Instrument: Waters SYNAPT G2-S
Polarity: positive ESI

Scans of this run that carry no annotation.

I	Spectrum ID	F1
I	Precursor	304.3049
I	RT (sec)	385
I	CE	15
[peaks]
1. 304.3054	100
2. 271.9785	2
3. 242.1345	3
4. 214.2503	3
5. 213.2450	6
6. 212.2406	30
7. 205.0196	1
8. 192.9824	1
9. 179.8921	2
10. 162.0890	1
11. 92.0571	1
12. 91.0561	16
$$$$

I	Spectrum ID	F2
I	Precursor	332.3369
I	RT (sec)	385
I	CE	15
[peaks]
1. 332.3367	100
2. 241.2759	8
3. 240.2723	43
4. 91.0550	15
$$$$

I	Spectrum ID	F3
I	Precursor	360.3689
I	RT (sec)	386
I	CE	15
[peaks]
1. 360.3685	100
2. 277.2771	1
3. 272.3210	1
4. 271.2180	1
5. 270.3099	4
6. 269.3077	5
7. 268.3034	29
8. 266.1421	2
9. 180.8728	1
10. 158.0871	2
11. 145.0986	1
12. 91.0553	13
13. 65.0383	1
14. 58.0664	1
$$$$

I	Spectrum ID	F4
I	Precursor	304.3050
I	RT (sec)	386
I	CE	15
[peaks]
1. 304.3056	100
2. 290.2146	2
3. 267.0022	4
4. 265.0273	5
5. 260.1129	2
6. 250.9928	2
7. 250.9742	5
8. 250.9666	2
9. 248.9902	2
10. 248.1202	2
11. 235.1281	2
12. 224.9173	2
13. 219.0630	3
14. 216.8006	3
15. 214.2465	4
16. 213.2438	14
17. 213.0278	2
18. 212.2397	48
19. 198.1492	2
20. 130.0675	4
21. 91.0546	26
22. 65.0374	3
$$$$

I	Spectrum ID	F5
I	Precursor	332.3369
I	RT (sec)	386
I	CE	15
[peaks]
1. 332.3368	100
2. 241.2757	8
3. 240.2722	45
4. 91.0551	20
$$$$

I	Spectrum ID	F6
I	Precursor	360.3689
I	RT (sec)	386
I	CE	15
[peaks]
1. 360.3694	100
2. 355.6542	2
3. 338.7501	2
4. 322.0894	1
5. 269.3060	9
6. 268.3047	40
7. 262.1094	2
8. 246.0759	1
9. 191.1085	1
10. 181.1417	3
11. 153.0802	1
12. 91.0553	16
13. 77.0382	2
$$$$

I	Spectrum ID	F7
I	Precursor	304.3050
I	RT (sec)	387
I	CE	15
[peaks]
1. 304.3051	100
2. 289.2181	3
3. 265.0235	2
4. 262.1093	4
5. 258.9750	4
6. 229.1728	2
7. 212.2413	48
8. 212.0130	5
9. 159.0036	2
10. 142.1642	3
11. 92.0576	4
12. 91.0551	24
13. 65.0397	2
14. 58.0640	4
$$$$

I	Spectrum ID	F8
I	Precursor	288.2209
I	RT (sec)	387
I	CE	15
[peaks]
1. 288.2217	100
2. 284.2905	14
3. 266.9977	15
4. 250.9838	11
5. 230.1463	16
6. 229.1437	10
7. 187.1146	32
8. 187.0986	10
9. 182.1225	12
10. 164.1053	9
11. 130.0418	8
12. 110.0750	9
13. 92.0500	20
14. 86.0296	10
15. 85.0287	31
16. 75.0640	17
$$$$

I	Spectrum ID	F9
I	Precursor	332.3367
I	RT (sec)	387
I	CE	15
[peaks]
1. 332.3367	100
2. 241.2759	8
3. 241.2695	2
4. 240.2725	33
5. 168.8429	1
6. 96.8770	1
7. 92.0577	2
8. 91.0554	23
$$$$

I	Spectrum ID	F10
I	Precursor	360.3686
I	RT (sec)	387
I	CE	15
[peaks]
1. 360.3677	100
2. 344.9207	2
3. 334.0623	2
4. 270.8279	2
5. 270.3110	1
6. 269.3061	12
7. 268.3043	43
8. 116.0698	2
9. 91.0542	10
$$$$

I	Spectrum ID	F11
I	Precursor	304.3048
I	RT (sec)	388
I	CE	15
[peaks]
1. 304.3045	100
2. 297.7800	2
3. 287.1447	2
4. 284.7846	3
5. 284.0669	2
6. 283.8744	2
7. 253.0958	4
8. 247.2190	2
9. 244.9485	2
10. 221.0100	4
11. 213.2412	4
12. 212.2399	59
13. 191.1312	3
14. 161.0835	2
15. 97.0649	5
16. 93.0711	4
17. 91.0552	33
18. 67.0307	3
$$$$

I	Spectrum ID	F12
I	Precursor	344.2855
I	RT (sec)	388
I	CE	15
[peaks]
1. 344.2848	100
2. 327.9794	28
3. 286.9351	29
4. 286.2086	17
5. 271.8434	13
6. 255.2595	28
7. 255.2432	22
8. 220.0890	14
9. 213.7917	13
10. 183.0694	17
11. 144.1042	30
12. 133.0865	47
13. 105.0668	14
14. 100.9629	12
15. 85.0295	18
16. 85.0261	28
$$$$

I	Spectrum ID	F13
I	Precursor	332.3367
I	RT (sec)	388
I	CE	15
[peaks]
1. 332.3370	100
2. 241.2785	4
3. 241.2724	4
4. 240.2725	50
5. 91.0550	18
$$$$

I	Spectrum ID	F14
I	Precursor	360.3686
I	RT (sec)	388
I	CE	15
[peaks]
1. 360.3694	100
2. 345.2227	2
3. 270.3115	2
4. 270.3057	2
5. 269.3141	2
6. 269.3056	7
7. 268.3043	39
8. 136.1131	2
9. 91.0550	17
10. 65.0380	1
$$$$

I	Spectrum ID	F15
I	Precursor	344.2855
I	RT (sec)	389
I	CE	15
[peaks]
1. 344.2864	100
2. 326.9913	9
3. 326.9760	5
4. 255.2537	4
5. 253.1234	9
6. 252.2750	13
7. 241.2383	10
8. 240.2784	5
9. 240.2385	5
10. 237.1475	10
11. 215.1208	6
12. 185.0556	7
13. 184.0663	9
14. 157.0949	8
15. 144.1044	15
16. 85.0278	30
$$$$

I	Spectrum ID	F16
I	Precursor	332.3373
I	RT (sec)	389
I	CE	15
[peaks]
1. 332.3367	100
2. 241.2750	9
3. 240.2717	36
4. 92.0575	1
5. 91.0551	16
$$$$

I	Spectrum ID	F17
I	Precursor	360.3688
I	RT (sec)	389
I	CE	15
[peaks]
1. 360.3695	100
2. 271.3153	3
3. 269.3093	10
4. 268.3043	42
5. 91.0547	8
$$$$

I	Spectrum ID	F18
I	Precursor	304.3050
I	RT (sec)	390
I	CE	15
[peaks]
1. 304.3044	100
2. 285.0126	2
3. 281.7867	3
4. 276.0803	6
5. 266.9989	4
6. 264.1384	3
7. 248.9920	5
8. 214.2512	2
9. 213.2655	3
10. 213.2450	11
11. 212.2399	64
12. 176.9904	2
13. 150.0943	2
14. 147.0925	2
15. 134.0712	4
16. 129.1022	3
17. 91.0554	41
$$$$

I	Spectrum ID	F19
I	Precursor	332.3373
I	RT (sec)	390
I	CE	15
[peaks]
1. 332.3370	100
2. 241.2760	9
3. 240.2728	43
4. 91.0551	17
$$$$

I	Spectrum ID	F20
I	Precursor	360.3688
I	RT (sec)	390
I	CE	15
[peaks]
1. 360.3681	100
2. 296.9253	2
3. 270.3158	2
4. 269.3084	11
5. 268.3040	49
6. 213.1155	2
7. 137.0841	2
8. 91.0551	12
$$$$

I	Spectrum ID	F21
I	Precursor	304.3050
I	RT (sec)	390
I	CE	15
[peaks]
1. 304.3039	100
2. 286.2249	3
3. 276.1610	3
4. 246.8831	3
5. 244.0122	4
6. 221.1373	6
7. 213.2432	3
8. 212.2403	75
9. 212.1119	4
10. 191.0304	3
11. 93.0627	5
12. 92.0571	4
13. 91.0561	37
14. 66.0411	5
$$$$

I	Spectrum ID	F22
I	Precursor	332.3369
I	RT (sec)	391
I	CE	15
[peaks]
1. 332.3365	100
2. 241.2751	9
3. 240.2725	41
4. 91.0550	13
$$$$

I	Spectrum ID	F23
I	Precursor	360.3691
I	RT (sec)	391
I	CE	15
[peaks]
1. 360.3683	100
2. 355.1432	2
3. 269.3104	2
4. 269.3036	5
5. 268.3026	43
6. 268.2749	1
7. 254.2518	2
8. 215.1876	1
9. 92.0593	1
10. 91.0551	16
$$$$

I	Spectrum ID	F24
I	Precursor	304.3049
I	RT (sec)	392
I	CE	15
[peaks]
1. 304.3046	100
2. 278.3097	2
3. 253.0678	3
4. 250.9712	4
5. 250.0104	2
6. 213.2455	4
7. 213.2402	2
8. 213.2233	3
9. 212.2421	40
10. 212.2216	4
11. 208.1453	2
12. 197.0137	2
13. 192.8291	2
14. 173.9863	2
15. 159.9022	3
16. 156.0847	4
17. 149.0992	2
18. 135.0668	2
19. 96.9529	2
20. 91.0541	14
21. 65.0398	2
22. 62.0158	2
$$$$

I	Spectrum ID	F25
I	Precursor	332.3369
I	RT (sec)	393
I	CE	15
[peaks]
1. 332.3371	100
2. 242.2838	1
3. 241.2817	2
4. 241.2745	8
5. 240.2726	41
6. 92.0593	3
7. 91.0551	26
$$$$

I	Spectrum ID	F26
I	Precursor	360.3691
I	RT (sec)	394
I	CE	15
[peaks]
1. 360.3692	100
2. 269.3068	13
3. 268.3033	45
4. 187.1324	4
5. 157.0554	2
6. 91.0553	5
$$$$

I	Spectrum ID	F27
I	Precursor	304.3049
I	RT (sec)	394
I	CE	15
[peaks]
1. 304.3064	100
2. 292.1395	3
3. 262.0927	2
4. 260.7644	4
5. 260.1112	2
6. 256.2659	3
7. 250.9719	3
8. 237.0471	2
9. 234.1704	1
10. 213.7936	1
11. 213.2462	4
12. 213.2401	1
13. 212.8089	5
14. 212.2408	29
15. 212.2015	2
16. 203.1363	2
17. 178.9684	2
18. 140.0381	4
19. 136.0982	1
20. 126.1032	3
21. 91.0547	31
22. 90.9780	1
$$$$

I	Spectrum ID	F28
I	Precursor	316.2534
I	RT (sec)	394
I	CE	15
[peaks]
1. 316.2501	62
2. 290.1241	37
3. 249.9909	27
4. 212.2357	31
5. 203.1615	45
6. 183.1024	62
7. 148.0850	35
8. 144.1070	75
9. 144.1019	23
10. 137.1330	38
11. 134.1219	61
12. 125.0254	30
13. 112.0865	65
14. 107.0495	70
15. 85.0304	100
$$$$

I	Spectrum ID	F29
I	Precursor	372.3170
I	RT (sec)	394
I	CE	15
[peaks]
1. 372.3172	100
2. 358.0362	6
3. 342.0203	5
4. 341.0227	6
5. 314.2456	11
6. 314.1136	6
7. 308.1877	10
8. 282.2792	5
9. 280.1087	10
10. 271.1089	17
11. 268.9991	11
12. 268.0099	10
13. 267.0021	18
14. 261.1277	10
15. 259.1417	5
16. 254.2477	9
17. 160.1161	10
18. 157.0866	10
19. 144.1044	16
20. 95.0892	5
21. 85.0294	42
22. 73.0466	8
$$$$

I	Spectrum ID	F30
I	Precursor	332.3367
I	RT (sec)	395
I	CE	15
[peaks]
1. 332.3366	100
2. 242.2793	1
3. 241.2752	8
4. 240.2723	38
5. 91.0552	16
$$$$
